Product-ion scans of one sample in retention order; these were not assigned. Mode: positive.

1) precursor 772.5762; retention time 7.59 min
604.539:16 603.536:21 601.510:10 386.277:17 195.003:20 184.073:100 157.120:26 138.060:9 124.996:9 99.081:10

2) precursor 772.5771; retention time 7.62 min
731.509:12 339.295:14 265.264:11 247.189:12 196.001:11 192.182:11 184.072:100 158.124:11 157.119:11 85.101:15

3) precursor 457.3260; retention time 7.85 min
400.245:35 248.127:48 226.143:58 208.133:28 202.124:42 181.120:100 163.111:31 162.128:38 157.099:23 150.122:21

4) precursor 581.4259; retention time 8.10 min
395.354:17 321.207:28 308.127:15 303.327:15 303.213:23 302.208:100 302.136:15 215.143:15 184.072:26 118.086:14

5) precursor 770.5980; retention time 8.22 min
580.524:6 578.526:8 577.514:11 447.355:5 204.082:5 195.002:23 185.072:7 184.072:100 124.994:8 105.073:7

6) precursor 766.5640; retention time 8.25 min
763.608:8 577.523:23 575.503:14 313.272:11 195.001:7 186.075:9 185.076:15 184.073:100 147.986:6 146.981:8

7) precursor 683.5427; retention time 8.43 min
612.463:15 608.379:23 603.435:15 551.324:19 496.282:14 371.217:13 355.273:14 354.273:58 353.267:100 193.126:15

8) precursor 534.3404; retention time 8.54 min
534.338:100 478.277:8 423.221:13 422.215:32 350.671:6 307.240:7 252.158:6 213.074:10 161.126:6 119.089:6

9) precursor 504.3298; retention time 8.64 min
504.329:100 502.320:21 253.142:16 198.083:25 197.081:51 181.120:18 179.071:50 161.059:24 151.076:19 107.082:23

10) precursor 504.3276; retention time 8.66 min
504.331:100 502.311:33 392.207:43 254.239:26 236.123:43 208.134:24 198.079:27 197.080:98 179.068:43 151.076:32

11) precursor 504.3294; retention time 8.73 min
504.328:100 502.313:35 444.306:60 390.192:38 254.138:35 236.128:41 216.101:29 180.069:34 179.072:39 163.110:35

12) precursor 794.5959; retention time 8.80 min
734.564:9 625.506:9 605.550:19 603.536:16 341.305:18 340.290:17 339.290:21 195.002:10 185.077:16 184.074:100

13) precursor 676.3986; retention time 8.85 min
673.438:15 616.401:20 607.400:15 451.312:15 391.188:15 323.175:17 320.149:14 206.149:15 184.073:100 160.909:15

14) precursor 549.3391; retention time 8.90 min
549.339:100 489.320:23 437.209:25 378.195:19 377.190:39 336.183:18 276.160:36 265.063:21 216.133:24 179.068:27

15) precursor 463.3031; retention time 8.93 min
463.303:100 351.181:41 239.056:7 195.104:9 193.087:7 182.061:7 172.106:10 154.061:7 153.049:9 117.092:8

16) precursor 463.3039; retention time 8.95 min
463.303:100 352.183:8 351.177:36 333.164:11 257.138:7 239.057:12 182.049:15 177.121:7 168.028:7 107.083:8

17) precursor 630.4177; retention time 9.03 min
572.398:17 309.151:14 308.150:53 270.103:25 269.101:100 262.144:21 251.092:86 233.080:19 223.098:35 205.089:29

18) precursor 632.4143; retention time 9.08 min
632.414:74 572.389:37 463.230:39 460.259:43 348.139:27 269.102:90 251.092:100 233.083:70 193.043:27 187.070:52

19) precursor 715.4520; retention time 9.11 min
655.433:12 577.518:30 543.310:12 352.184:17 335.176:11 334.165:33 296.115:17 295.118:23 288.154:15 184.072:100

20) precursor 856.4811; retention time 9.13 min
856.475:41 854.713:20 794.556:15 675.630:16 577.514:18 305.979:60 185.075:14 184.072:100 175.069:14 109.101:14

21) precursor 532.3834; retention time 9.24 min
343.205:27 289.136:23 276.120:20 214.077:30 213.074:100 211.057:29 195.062:58 193.048:33 167.069:34 149.057:52

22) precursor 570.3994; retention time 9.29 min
269.105:31 252.091:42 251.092:100 234.083:23 233.080:38 205.085:79 187.077:20 177.090:21 168.041:17 101.071:18

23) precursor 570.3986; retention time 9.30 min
460.272:11 407.239:10 348.140:20 269.100:33 252.094:33 251.136:10 251.092:100 223.096:19 205.082:46 159.078:14

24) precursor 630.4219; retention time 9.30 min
568.408:15 456.291:15 325.163:28 308.148:14 252.091:15 251.091:100 233.081:32 223.095:15 211.097:16 205.086:42

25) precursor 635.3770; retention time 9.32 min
635.376:100 633.408:19 307.152:21 274.141:18 269.104:24 251.092:53 233.080:34 212.102:21 211.096:79 205.086:21

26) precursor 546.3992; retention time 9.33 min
281.141:14 226.078:19 225.075:78 207.065:18 197.079:15 186.085:16 185.080:100 179.070:26 167.068:18 151.074:26

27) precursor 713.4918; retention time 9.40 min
655.433:26 461.299:26 409.239:33 408.235:30 352.182:57 349.178:20 334.167:100 288.165:22 185.073:24 184.070:47

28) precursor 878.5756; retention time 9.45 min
638.300:44 637.298:63 581.240:81 528.302:54 527.297:87 472.242:45 471.240:100 415.177:76 305.979:55 184.075:45

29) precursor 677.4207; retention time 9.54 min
677.423:100 675.446:21 674.472:21 663.455:24 617.396:21 565.293:38 551.329:30 280.085:19 204.124:15 184.073:23

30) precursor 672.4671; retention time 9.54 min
670.430:61 353.160:24 339.112:22 297.096:76 279.085:100 251.087:26 244.139:26 235.091:49 233.078:47 189.091:30

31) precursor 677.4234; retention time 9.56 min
677.425:100 674.453:17 663.450:21 617.403:19 607.394:32 551.351:22 506.291:18 505.284:33 495.258:15 311.259:17

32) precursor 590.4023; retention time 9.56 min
590.405:100 587.550:26 478.276:36 327.333:13 253.066:15 235.059:15 181.048:17 133.086:22 102.067:13 91.071:16

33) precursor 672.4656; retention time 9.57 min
670.428:20 298.104:25 297.097:27 280.087:25 279.085:100 251.096:16 235.097:24 233.084:21 217.087:16 207.101:24

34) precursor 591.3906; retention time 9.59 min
591.391:100 479.263:26 478.276:20 367.136:15 327.337:13 310.307:17 261.157:11 177.112:16 133.083:19 89.059:17

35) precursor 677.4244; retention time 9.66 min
677.425:100 674.455:11 663.456:10 618.406:16 617.404:34 551.325:12 506.277:9 505.280:17 297.095:8 279.088:10

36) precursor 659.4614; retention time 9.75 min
659.459:100 600.446:10 599.437:31 577.462:12 547.335:19 465.334:9 417.276:12 381.277:9 353.211:11 334.125:7

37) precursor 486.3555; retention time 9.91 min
486.355:100 376.237:4 375.233:17 374.229:52 263.109:3 262.106:10 205.102:2 181.080:3 167.068:3 134.098:3

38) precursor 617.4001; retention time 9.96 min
617.402:100 506.276:8 505.280:35 473.322:7 393.155:10 284.276:7 281.105:7 261.077:7 259.095:7 145.103:8

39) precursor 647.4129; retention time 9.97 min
647.411:100 645.484:22 587.386:14 538.330:12 475.269:22 281.136:21 264.268:14 263.128:14 235.134:33 207.102:14

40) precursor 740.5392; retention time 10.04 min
685.479:12 664.501:23 663.492:45 491.352:11 379.224:16 378.195:10 186.078:13 185.076:23 184.073:100 146.981:15

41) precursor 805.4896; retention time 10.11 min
619.295:31 581.238:40 563.232:22 528.305:22 527.299:100 472.237:38 471.237:91 416.179:32 415.177:89 184.071:25

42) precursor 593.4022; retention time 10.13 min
593.404:100 591.386:95 534.384:11 533.384:16 481.277:7 479.269:10 213.073:13 211.058:9 195.064:12 167.069:9

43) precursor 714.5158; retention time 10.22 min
382.163:30 381.157:35 325.092:62 308.083:45 307.080:58 279.086:41 269.100:30 262.252:30 217.088:28 184.072:100

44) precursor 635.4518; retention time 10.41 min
635.453:100 633.428:85 632.456:28 523.327:28 521.315:31 493.345:28 169.108:23 167.046:25 136.082:19 117.094:32

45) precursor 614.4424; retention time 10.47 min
614.440:100 503.324:18 502.315:14 391.190:9 372.179:10 357.065:9 327.291:9 239.092:30 204.134:9 101.068:13

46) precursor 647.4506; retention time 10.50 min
647.451:100 537.329:4 536.326:8 535.326:11 423.200:9 253.073:6 195.068:3 182.056:3 181.049:5 154.054:4

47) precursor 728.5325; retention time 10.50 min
669.431:15 339.294:16 297.099:100 280.094:19 279.087:69 261.080:15 235.099:29 207.104:23 184.074:23 146.986:16

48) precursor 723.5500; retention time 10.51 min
666.484:12 542.495:20 519.370:12 361.274:17 279.088:13 185.075:16 184.073:100 177.111:13 120.973:11 117.093:11

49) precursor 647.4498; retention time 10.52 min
647.449:100 536.325:11 535.325:28 519.369:4 423.202:4 254.072:5 237.060:4 209.077:5 182.053:4 161.060:3

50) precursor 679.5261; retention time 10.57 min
677.483:22 677.405:16 614.430:14 567.386:18 521.398:18 465.338:22 437.343:24 392.266:21 391.260:100 279.136:19

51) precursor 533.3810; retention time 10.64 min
533.376:46 531.480:17 531.373:15 421.260:17 282.310:30 282.277:100 281.298:18 191.175:15 121.060:18 104.052:15

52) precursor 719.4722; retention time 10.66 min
719.470:100 537.509:15 536.511:19 506.490:17 283.281:15 267.079:17 265.269:20 264.268:53 252.269:22 184.074:66

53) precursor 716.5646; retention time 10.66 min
536.503:37 519.500:27 518.494:26 506.490:22 381.157:28 307.081:16 265.273:26 264.269:100 252.267:26 184.073:31

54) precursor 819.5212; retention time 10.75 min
819.521:100 817.568:32 816.565:39 815.564:18 756.553:26 324.116:17 323.115:15 283.117:28 184.070:30 146.981:19

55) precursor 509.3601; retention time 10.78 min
509.359:100 491.182:11 470.331:14 399.226:12 398.251:26 397.241:12 282.277:12 195.151:13 184.885:12 161.015:11

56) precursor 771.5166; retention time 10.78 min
771.509:11 727.481:10 710.492:14 578.514:8 563.553:9 432.030:8 339.294:8 339.149:14 195.001:67 184.073:100

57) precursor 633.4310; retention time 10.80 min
633.433:100 522.315:36 521.359:14 521.310:38 409.186:12 242.079:12 207.100:12 190.020:10 101.068:14 83.081:12

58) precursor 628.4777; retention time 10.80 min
295.117:26 257.062:15 240.061:30 239.054:100 224.239:15 222.044:18 221.040:25 193.052:32 149.057:37 97.100:15

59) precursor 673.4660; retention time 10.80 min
673.468:100 561.334:35 295.902:15 279.112:16 162.050:16 149.059:16 140.066:19 95.085:17 89.058:18 80.944:19

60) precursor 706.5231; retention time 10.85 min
706.521:45 703.577:12 703.505:11 702.505:13 595.397:10 594.398:14 436.275:9 186.075:10 185.071:19 184.073:100

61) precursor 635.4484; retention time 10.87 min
635.450:100 633.435:52 579.392:5 523.390:5 523.321:14 521.311:19 411.201:7 409.182:4 298.139:6 101.069:8

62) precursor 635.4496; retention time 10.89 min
635.448:100 633.434:56 524.328:6 523.322:9 522.309:7 521.304:20 411.195:9 309.209:5 264.260:5 234.895:5

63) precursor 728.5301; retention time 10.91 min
409.223:22 354.165:14 353.159:63 298.098:17 297.097:77 280.090:19 279.086:100 261.076:9 235.097:25 233.082:10

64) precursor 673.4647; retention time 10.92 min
673.462:100 562.344:14 561.342:35 507.388:15 449.214:15 284.350:13 282.125:13 235.117:13 200.956:15 133.083:15

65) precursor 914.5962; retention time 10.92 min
914.596:100 854.583:25 549.331:16 481.237:19 420.195:21 418.188:18 378.185:42 351.108:27 311.116:21 115.105:17

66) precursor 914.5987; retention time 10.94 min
914.593:100 722.493:19 537.298:21 447.213:15 425.173:21 419.190:19 407.192:19 401.183:18 378.193:39 351.110:19

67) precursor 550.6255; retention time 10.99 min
550.630:100 548.390:16 497.464:16 432.336:15 298.961:14 216.926:16 205.108:22 166.150:14 141.120:15 99.080:14

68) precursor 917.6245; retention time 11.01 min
917.618:100 915.611:31 914.602:46 859.556:17 855.585:15 599.512:16 555.330:16 381.153:21 380.199:17 123.114:14

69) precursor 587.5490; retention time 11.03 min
587.549:100 545.369:8 438.287:8 391.251:10 327.261:9 263.160:9 258.278:8 239.026:8 193.085:10 157.134:8

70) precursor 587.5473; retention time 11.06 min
587.548:100 377.278:9 365.194:9 357.031:11 183.064:9 176.120:11 173.159:9 137.136:11 135.116:10 135.017:9

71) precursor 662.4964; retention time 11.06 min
662.494:100 551.375:15 550.366:15 466.310:16 449.305:10 421.294:8 420.308:15 323.197:9 225.040:8 133.083:9

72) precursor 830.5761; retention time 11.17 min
830.577:100 828.562:22 770.555:7 355.135:7 352.173:9 337.129:6 335.169:7 334.164:8 295.120:12 277.105:10

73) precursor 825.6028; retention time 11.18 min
825.592:13 467.259:12 464.299:18 352.176:58 335.166:18 334.164:100 306.166:12 295.117:26 288.161:13 101.069:43

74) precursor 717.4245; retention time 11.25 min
717.430:24 650.463:13 647.446:11 498.284:37 497.324:22 497.280:100 441.218:12 221.160:11 193.156:22 184.073:23

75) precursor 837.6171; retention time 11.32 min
834.543:13 833.532:8 403.219:10 365.179:36 364.178:100 347.170:24 346.165:73 328.154:9 318.169:23 272.159:9

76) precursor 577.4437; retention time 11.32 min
577.443:100 575.422:22 509.410:13 325.302:14 295.194:14 282.286:17 179.065:14 143.084:14 137.129:15 124.040:14

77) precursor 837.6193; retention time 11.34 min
835.548:13 476.303:15 382.182:10 365.179:18 364.175:100 347.169:24 346.165:88 328.156:18 318.172:16 295.113:11

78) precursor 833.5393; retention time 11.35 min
833.532:40 831.591:48 830.584:30 476.303:29 365.176:25 364.177:49 346.166:100 328.155:38 318.169:32 295.117:48

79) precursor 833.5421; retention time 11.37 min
833.532:19 831.594:33 830.585:12 768.581:12 476.302:13 364.176:100 346.167:65 318.169:16 295.117:15 278.111:12

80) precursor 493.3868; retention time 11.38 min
493.387:97 466.123:15 382.266:38 381.263:100 371.198:15 319.800:16 289.782:18 269.138:30 190.983:17 82.942:19

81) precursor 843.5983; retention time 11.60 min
843.608:100 785.579:23 784.577:16 783.578:28 782.552:21 725.536:15 364.162:14 346.165:15 342.189:14 333.152:16

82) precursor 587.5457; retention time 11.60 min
587.544:100 585.538:12 585.444:12 494.255:11 459.004:11 265.181:12 177.091:17 158.965:18 124.998:14 89.054:12

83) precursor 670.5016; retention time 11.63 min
670.504:100 559.377:15 558.374:26 447.258:3 446.255:8 425.319:4 309.210:4 277.130:6 239.088:13 136.081:4

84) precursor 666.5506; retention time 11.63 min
663.474:11 558.378:20 295.132:10 294.133:22 277.126:22 276.122:100 248.124:13 205.143:17 204.137:67 177.125:9

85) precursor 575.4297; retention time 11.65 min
575.429:100 573.894:6 464.309:7 463.305:49 435.306:8 351.181:11 310.317:7 189.166:6 91.963:7 87.038:7

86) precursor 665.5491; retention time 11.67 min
294.136:25 277.127:24 276.123:100 250.141:12 249.133:6 204.139:55 202.124:20 177.132:7 174.126:17 150.092:10

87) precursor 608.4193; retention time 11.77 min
608.419:100 605.379:6 592.361:6 578.510:5 520.587:5 472.375:5 435.042:6 284.313:5 158.970:5 100.953:6

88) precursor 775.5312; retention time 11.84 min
775.532:100 773.580:16 507.321:8 267.086:19 265.071:19 194.999:18 184.073:12 178.135:8 176.983:8 133.085:8

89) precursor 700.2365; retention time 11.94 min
646.376:42 645.366:100 371.102:59 360.026:24 357.065:37 356.071:23 355.072:64 299.058:34 223.062:25 184.074:44

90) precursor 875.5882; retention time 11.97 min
875.583:100 873.627:26 872.621:65 871.718:15 460.234:16 431.386:14 421.207:19 323.169:15 323.107:25 86.095:16

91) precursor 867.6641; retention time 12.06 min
509.307:21 436.231:51 380.175:44 379.172:26 378.145:21 362.158:55 341.131:21 324.113:34 323.113:100 305.101:37

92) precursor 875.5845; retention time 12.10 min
875.589:100 873.624:16 872.623:46 815.565:10 398.192:9 379.174:13 324.113:23 323.110:23 306.108:8 259.095:9

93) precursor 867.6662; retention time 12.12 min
509.311:20 436.229:36 434.213:20 397.186:47 381.170:20 379.178:45 362.160:67 324.117:24 323.113:100 305.100:52

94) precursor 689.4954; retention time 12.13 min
689.495:100 578.381:10 577.369:31 575.415:15 537.029:9 465.243:10 411.862:9 295.109:9 253.112:14 85.097:8

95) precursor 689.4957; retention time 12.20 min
689.494:100 578.375:14 577.367:33 465.246:18 240.056:8 239.052:8 226.950:8 223.075:7 222.051:8 177.052:9

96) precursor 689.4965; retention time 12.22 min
689.497:100 578.375:11 577.370:19 465.250:10 297.135:8 242.176:5 242.074:7 241.068:10 239.063:5 197.085:9

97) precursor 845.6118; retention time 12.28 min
845.606:100 843.604:63 842.647:23 785.599:21 544.969:21 381.253:25 314.046:21 286.974:24 200.122:31 158.968:24

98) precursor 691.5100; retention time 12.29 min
691.509:100 689.493:39 579.386:11 578.375:5 577.372:7 467.270:3 465.247:3 233.185:4 170.052:3 127.151:4

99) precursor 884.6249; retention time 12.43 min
884.624:100 881.606:16 820.511:18 449.239:31 392.170:35 375.170:15 374.162:16 234.986:16 116.080:15 112.086:17

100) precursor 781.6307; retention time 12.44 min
707.555:11 595.421:49 483.296:17 465.281:14 409.222:25 354.160:17 353.161:100 336.143:19 297.097:60 279.088:24

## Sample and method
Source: Homo sapiens
Acquired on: maXis
Sample: time: day -71; material: sputum; clinical group: non-cystic fibrosis; method: maXis
Title: Rapid Response non-CF1
Tags: sputum
